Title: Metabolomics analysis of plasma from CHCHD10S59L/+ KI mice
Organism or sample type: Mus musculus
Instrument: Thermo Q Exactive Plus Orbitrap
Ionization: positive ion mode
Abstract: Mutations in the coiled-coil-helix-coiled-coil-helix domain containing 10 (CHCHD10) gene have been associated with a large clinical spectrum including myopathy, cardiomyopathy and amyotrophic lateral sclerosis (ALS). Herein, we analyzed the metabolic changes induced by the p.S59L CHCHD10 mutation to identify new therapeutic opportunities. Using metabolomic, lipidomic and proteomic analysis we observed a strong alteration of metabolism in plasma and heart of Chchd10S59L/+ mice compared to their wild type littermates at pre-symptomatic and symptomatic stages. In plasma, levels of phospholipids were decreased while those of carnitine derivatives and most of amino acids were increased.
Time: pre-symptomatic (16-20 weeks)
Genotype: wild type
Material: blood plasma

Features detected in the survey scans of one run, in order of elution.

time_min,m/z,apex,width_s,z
3.12,237.624,4.5e5,10,-
3.12,89.039,4.2e5,3,-
3.12,430.189,3.8e5,3,-
3.12,59.650,3.0e5,2,-
3.12,140.992,2.9e5,4,-
3.12,116.062,1.1e6,4,-
3.12,240.000,9.4e5,5,-
3.12,391.285,3.7e5,3,-
3.13,128.062,1.6e6,9,-
3.13,141.010,1.1e6,9,-
3.13,223.090,9.5e5,8,-
3.13,153.070,6.2e5,9,-
3.13,70.066,5.4e5,85,-
3.13,67.055,4.9e5,5,-
3.13,207.106,4.6e5,40,-
3.13,127.054,2.7e5,2,-
3.14,168.039,9.9e5,6,-
3.14,237.997,1.4e6,3,-
3.14,321.154,3.9e5,2,-
3.15,165.028,1.3e6,9,-
3.15,74.061,9.1e5,58,-
3.15,348.146,6.6e5,7,-
3.15,238.579,6.6e5,9,-
3.15,59.774,6.1e5,10,-
3.15,350.154,5.5e5,5,-
3.15,59.773,4.8e5,9,-
3.16,237.812,6.6e5,5,-
3.16,405.186,6.3e5,3,-
3.16,740.740,7.6e5,4,-
3.16,153.028,5.8e5,3,-
3.16,59.650,3.8e5,5,-
3.16,130.078,3.8e5,4,-
3.17,165.047,1.7e6,10,-
3.17,167.007,1.0e6,7,-
3.17,405.149,5.9e5,6,-
3.17,159.970,5.2e5,12,-
3.17,190.051,3.9e5,2,-
3.17,118.066,3.3e5,3,-
3.17,129.070,1.2e6,3,-
3.17,279.117,1.1e6,8,-
3.17,477.243,8.6e5,22,-
3.17,112.076,7.9e5,3,-
3.17,144.094,6.5e5,2,-
3.17,154.078,6.1e5,8,-
3.17,167.044,6.0e5,5,-
3.18,99.000,6.4e5,5,-
3.18,321.154,5.6e5,7,-
3.18,154.023,1.1e6,8,-
3.18,238.389,7.7e5,6,-
3.18,143.007,5.7e5,2,-
3.19,165.010,2.0e6,5,-
3.19,83.061,2.0e6,2,-
3.19,321.144,1.3e6,8,-
3.19,120.102,4.7e5,7,-
3.19,169.978,4.4e5,3,-
3.19,89.039,3.5e5,2,-
3.19,177.047,3.3e5,2,-
3.19,416.173,6.8e5,5,-
3.19,237.810,7.4e5,3,-
3.19,59.277,4.4e5,10,-
3.20,130.967,4.4e5,2,-
3.20,191.044,9.8e5,8,-
3.21,239.141,9.4e5,2,-
3.21,350.154,6.7e5,2,-
3.21,102.092,5.3e5,111,-
3.21,445.217,5.5e5,7,-
3.21,391.285,4.8e5,5,-
3.22,141.959,1.2e6,19,-
3.22,143.086,4.9e5,9,-
3.22,100.076,4.8e5,171,-
3.22,89.039,4.5e5,3,-
3.22,67.055,4.1e5,2,-
3.22,239.998,1.1e6,5,-
3.22,129.070,9.7e5,2,-
3.22,430.253,8.0e5,9,-
3.22,502.311,4.9e5,10,-
3.23,240.197,7.8e5,5,-
3.23,237.092,4.3e5,1,-
3.23,174.058,2.8e5,6,-
3.23,390.194,1.2e6,9,-
3.23,389.154,6.7e5,10,-
3.23,490.818,5.3e5,9,-
3.23,223.090,6.7e5,2,-
3.23,215.085,3.4e5,7,-
3.23,160.061,3.1e5,2,-
3.23,153.028,2.9e5,2,-
3.23,117.074,2.8e5,8,-
3.24,192.069,5.2e5,6,-
3.24,99.000,3.1e5,1,-
3.24,363.138,3.0e5,6,-
3.25,61.041,1.4e6,16,-
3.25,504.835,5.5e5,37,-
3.25,237.808,3.8e5,2,-
3.25,192.139,3.6e5,9,-
3.25,238.023,3.3e5,2,-
3.25,147.085,6.0e5,38,-
3.25,571.430,3.7e5,3,-
3.25,333.163,3.3e5,2,-
3.26,237.999,7.0e5,3,-
3.26,184.986,5.2e5,21,-
3.26,118.066,2.9e5,4,-
3.26,95.086,2.7e5,52,-
3.26,387.175,2.5e5,3,-
3.26,304.120,1.5e6,7,-
3.26,234.098,4.1e5,4,-
3.26,325.249,3.1e5,31,-
3.27,342.140,6.7e5,3,-
3.27,256.264,3.6e5,13,-
3.27,406.189,3.3e5,12,-
3.27,149.024,6.3e5,36,-
3.27,169.978,3.1e5,4,-
3.27,544.322,3.0e5,4,-
3.27,186.981,2.6e5,1,-
3.27,116.062,2.6e5,2,-
3.28,363.175,9.3e5,12,-
3.28,391.206,8.5e5,9,-
3.28,361.159,6.8e5,7,1
3.28,172.957,2.7e5,31,-
3.28,83.061,1.3e6,1,-
3.28,201.241,6.9e5,8,-
3.28,331.148,7.1e5,9,-
3.28,187.087,5.8e5,5,-
3.28,154.991,3.4e5,8,-
3.28,419.202,3.3e5,3,-
3.28,329.006,2.7e5,9,-
3.29,405.186,1.3e6,12,-
3.29,477.243,5.8e5,6,1
3.29,109.102,4.5e5,33,-
3.30,151.116,1.1e6,168,-
3.30,527.851,8.2e5,36,1
3.30,254.095,6.6e5,6,1
3.30,435.396,6.2e5,17,1
3.30,227.176,3.6e5,7,-
3.30,505.275,3.4e5,6,-
3.30,83.061,1.6e6,1,-
3.30,223.989,8.7e5,113,-
3.30,124.087,4.1e5,40,-
3.30,403.170,3.6e5,12,-
3.30,321.128,3.1e5,8,-
3.30,239.149,3.0e5,163,-
3.30,473.260,2.6e5,11,-
3.31,323.234,2.5e5,28,-
3.32,226.144,4.0e5,31,-
3.33,158.118,3.2e5,20,-
3.34,224.084,6.2e5,31,-
3.34,430.189,3.4e5,11,-
3.34,256.074,3.7e5,8,-
3.35,141.959,8.8e5,3,-
3.35,144.081,4.8e5,10,-
3.35,155.107,3.3e5,32,-
3.37,367.271,1.2e6,10,1
3.37,174.077,8.2e5,153,-
3.37,263.122,1.4e6,11,-
3.37,429.186,1.1e6,10,-
3.37,61.041,1.0e6,20,-
3.37,487.179,9.9e5,5,-
3.37,113.054,4.1e5,13,-
3.37,365.200,3.9e5,9,1
3.37,151.097,3.2e5,36,-
3.38,277.138,1.5e6,10,-
3.38,266.075,2.6e5,6,-
3.39,74.061,6.8e5,19,-
3.39,205.134,3.4e5,7,-
3.39,264.126,2.5e5,9,-
3.40,360.147,6.2e5,11,1
3.41,285.291,3.9e5,12,-
3.44,204.139,3.1e5,7,-
3.45,416.238,5.0e5,13,1
3.47,471.184,3.0e5,3,1
3.48,204.066,2.6e5,10,-
3.49,432.282,7.5e5,7,1
3.49,455.190,6.5e5,5,-
3.49,221.093,3.2e5,10,-
3.49,431.165,3.0e5,14,-
3.51,305.113,4.7e5,8,-
3.51,228.098,3.8e5,7,-
3.51,141.959,8.9e5,25,-
3.52,351.138,1.2e6,10,-
3.52,391.170,7.8e5,10,-
3.52,432.269,5.8e5,11,1
3.53,429.268,4.1e5,10,1
3.53,461.212,2.7e5,26,-
3.54,242.095,3.3e5,9,1
3.56,309.128,3.4e5,11,1
3.57,105.071,7.7e5,9,-
3.59,157.134,5.6e5,8,-
3.59,405.149,4.3e5,8,1
3.59,282.154,2.6e5,7,-
3.60,140.107,3.3e5,7,-
3.61,170.118,3.7e5,11,-
3.61,200.140,7.5e5,8,-
3.63,419.165,3.4e5,13,-
3.63,253.192,3.8e5,8,1
3.64,138.092,9.1e5,7,-
3.65,114.092,5.6e5,2,1
3.66,144.102,2.4e5,11,-
3.67,61.041,9.9e5,3,-
3.67,130.066,7.3e5,8,-
3.69,83.061,1.4e6,31,-
3.69,389.154,7.2e5,9,1
3.70,195.123,3.7e5,164,-
3.70,73.029,2.7e5,59,-
3.71,126.067,1.3e6,8,-
3.71,308.132,6.8e5,8,1
3.71,330.167,5.2e5,5,1
3.71,334.250,3.6e5,9,1
3.72,61.041,9.0e5,7,-
3.72,74.061,7.2e5,4,-
3.73,114.092,6.1e5,4,-
3.73,88.113,5.0e5,9,-
3.73,119.090,2.5e5,37,-
3.75,253.101,8.4e5,6,-
3.76,112.076,5.6e5,8,1
3.77,252.171,3.4e5,10,-
3.80,433.180,2.7e5,14,-
3.81,201.984,4.4e5,11,-
3.81,252.116,4.5e5,7,1
3.82,177.103,5.5e5,11,-
3.82,136.048,3.3e5,6,-
3.82,86.072,2.9e5,6,-
3.82,161.079,5.1e5,10,-
3.82,291.046,2.8e5,6,-
3.82,420.248,2.5e5,8,1
3.83,289.048,4.9e5,7,-
3.83,74.061,7.2e5,6,-
3.84,115.064,1.6e6,7,-
3.84,431.248,5.7e5,9,-
3.84,407.201,3.4e5,9,1
3.84,278.133,6.0e5,9,-
3.84,460.264,2.8e5,9,1
3.84,378.158,2.7e5,17,-
3.85,363.138,3.4e5,7,1
3.87,83.061,1.2e6,3,-
3.89,114.092,5.8e5,7,-
3.90,257.095,1.2e6,9,-
3.90,405.149,1.1e6,7,-
3.90,341.235,6.9e5,9,-
3.90,125.015,3.2e5,3,-
3.91,177.047,2.7e5,8,-
3.92,377.154,9.6e5,19,-
3.92,61.041,8.9e5,1,-
3.92,217.119,4.0e5,5,-
3.92,365.106,6.7e5,6,1
3.92,274.110,3.9e5,8,-
3.92,401.154,2.5e5,12,1
3.93,205.042,3.2e5,9,-
3.93,463.246,3.5e5,11,1
3.94,61.041,8.3e5,2,-
3.94,74.061,7.1e5,4,-
3.94,162.128,2.5e5,11,-
3.95,96.045,2.8e5,7,-
3.96,217.080,5.2e5,8,1
3.97,462.243,1.1e6,12,-
3.97,86.061,6.0e5,14,-
3.97,235.091,3.6e5,8,-
3.97,170.118,2.6e5,12,-
3.98,141.959,9.2e5,13,-
3.98,112.076,6.3e5,8,1
4.01,61.041,8.3e5,11,-
4.01,335.143,4.9e5,9,-
4.01,393.241,2.7e5,13,-
4.02,448.265,3.5e5,5,-
4.02,403.170,3.3e5,12,-
4.02,306.128,2.7e5,9,-
4.02,311.197,1.9e6,6,1
4.03,476.308,5.1e5,8,-
4.04,141.959,7.9e5,1,-
4.08,74.061,6.2e5,3,-
4.09,141.959,8.4e5,5,-
4.09,72.082,4.5e5,58,-
4.10,184.064,4.9e5,5,-
4.11,477.254,7.6e5,12,1
4.11,223.628,2.7e5,12,-
4.11,74.061,6.3e5,4,-
4.13,141.959,8.2e5,3,-
4.14,449.246,6.4e5,12,1
4.15,404.238,1.8e6,14,1
4.15,402.213,1.6e6,5,1
4.15,401.237,3.8e5,9,1
4.16,239.176,1.5e6,8,-
4.18,61.041,7.2e5,1,-
4.19,112.076,5.9e5,11,-
4.20,141.959,8.7e5,4,-
4.20,74.061,6.7e5,11,-
4.20,345.291,3.7e5,14,1
4.20,269.115,2.8e5,10,-
4.21,114.092,6.6e5,73,-
4.21,112.076,5.6e5,3,-
4.23,86.061,9.1e5,31,1
4.23,124.087,4.2e5,47,-
4.23,194.154,2.6e5,8,-
4.24,130.066,3.7e5,7,1
4.25,172.061,3.2e5,5,-
4.25,130.050,5.3e5,4,-
4.25,197.031,2.7e5,6,-
4.26,189.087,1.5e6,5,1
4.28,435.252,1.5e6,11,-
4.28,61.041,8.4e5,30,-
4.28,112.076,5.8e5,3,-
4.28,418.158,2.7e5,8,-
4.28,175.072,2.7e5,11,-
4.31,264.196,3.9e5,9,-
4.32,195.057,2.8e5,8,-
4.32,463.227,2.5e5,13,-
4.33,197.054,2.5e5,8,-
4.33,431.249,3.5e5,9,-
4.34,112.076,5.8e5,5,1
4.35,70.066,4.6e5,24,-
4.37,248.223,7.1e5,8,-
4.37,418.254,3.4e5,8,-
4.38,377.154,3.7e5,16,-
4.39,316.188,8.1e5,5,-
4.41,342.140,2.8e5,3,-
4.41,335.143,2.6e5,8,1
4.42,74.061,6.9e5,5,-
4.45,300.291,1.1e6,11,-
4.45,375.221,6.9e5,9,-
4.45,421.181,2.8e5,11,-
4.47,229.228,7.1e5,13,-
4.48,112.076,5.7e5,6,-
4.48,256.191,3.0e5,10,-
4.49,362.227,7.3e5,9,-
4.49,141.959,8.9e5,26,1
4.50,321.218,1.0e6,6,1
4.53,329.246,3.1e5,9,-
4.54,178.134,9.0e5,7,1
4.54,74.061,6.9e5,34,-
4.55,328.243,1.6e6,9,-
4.55,433.236,1.2e6,14,-
4.56,323.164,3.1e5,8,1
4.60,72.082,5.5e5,18,-
4.61,128.018,2.7e5,2,-
4.62,348.265,4.4e5,10,-
4.63,330.218,3.5e5,10,-
4.64,112.076,6.1e5,17,-
4.64,464.259,3.0e5,10,1
4.65,351.138,1.5e6,9,1
4.65,390.222,3.1e5,10,-
4.66,230.093,3.9e5,87,-
4.66,379.216,9.1e5,9,1
4.66,429.972,4.5e5,10,1
4.66,304.957,2.9e5,11,-
4.67,520.334,4.1e5,7,-
4.67,454.390,2.5e5,7,1
4.68,220.968,6.7e5,13,-
4.68,128.027,3.6e5,7,-
4.69,376.052,3.8e5,6,-
4.69,251.037,1.9e6,6,-
4.69,127.022,4.7e5,7,-
4.70,167.049,1.0e6,8,-
4.70,86.061,6.2e5,4,-
4.70,626.083,6.0e5,6,-
4.70,60.057,5.8e5,2,-
4.70,83.061,1.6e6,131,-
4.70,303.949,5.0e5,9,-
4.71,428.964,2.4e5,8,-
4.71,108.012,1.7e6,7,1
4.71,501.067,7.7e5,7,1
4.71,261.972,2.6e5,13,-
4.72,403.012,2.9e5,5,-
4.73,61.041,7.2e5,21,-
4.74,60.057,6.7e5,5,-
4.74,114.067,6.8e5,24,-
4.75,86.061,5.6e5,1,-
4.75,72.082,5.5e5,22,1
4.75,299.954,2.5e5,11,-
4.77,142.087,4.0e5,7,-
4.81,421.181,4.7e5,10,-
4.82,112.076,5.9e5,11,-
4.82,446.249,4.3e5,11,1
4.83,283.214,3.4e5,8,-
4.83,74.072,9.0e5,2,-
4.85,128.082,2.9e5,7,-
4.86,86.061,6.5e5,19,-
4.87,74.072,1.6e6,6,1
4.88,351.138,2.0e6,9,-
4.89,352.142,3.8e5,8,-
4.92,418.217,9.3e5,10,1
4.95,464.259,4.6e5,9,1
4.96,131.101,3.3e5,7,-
4.97,156.102,6.7e5,7,-
4.98,112.087,1.6e6,7,1
5.02,424.343,1.2e6,6,1
5.02,215.212,2.9e5,8,-
5.05,141.959,9.4e5,77,-
5.05,406.217,8.9e5,9,1
5.06,102.092,6.4e5,3,-
5.06,114.067,6.3e5,15,-
5.06,61.041,7.1e5,3,-
5.06,112.076,6.0e5,7,-
5.07,342.141,6.9e5,4,-
5.07,102.092,6.7e5,2,-
5.08,159.969,3.8e5,165,-
5.09,74.061,6.4e5,8,-
5.09,86.061,5.8e5,1,-
5.10,174.149,2.6e5,6,1
5.10,169.978,2.5e5,35,-
5.10,216.069,6.8e5,5,1
5.10,114.055,2.8e5,130,-
5.10,137.108,2.8e5,6,-
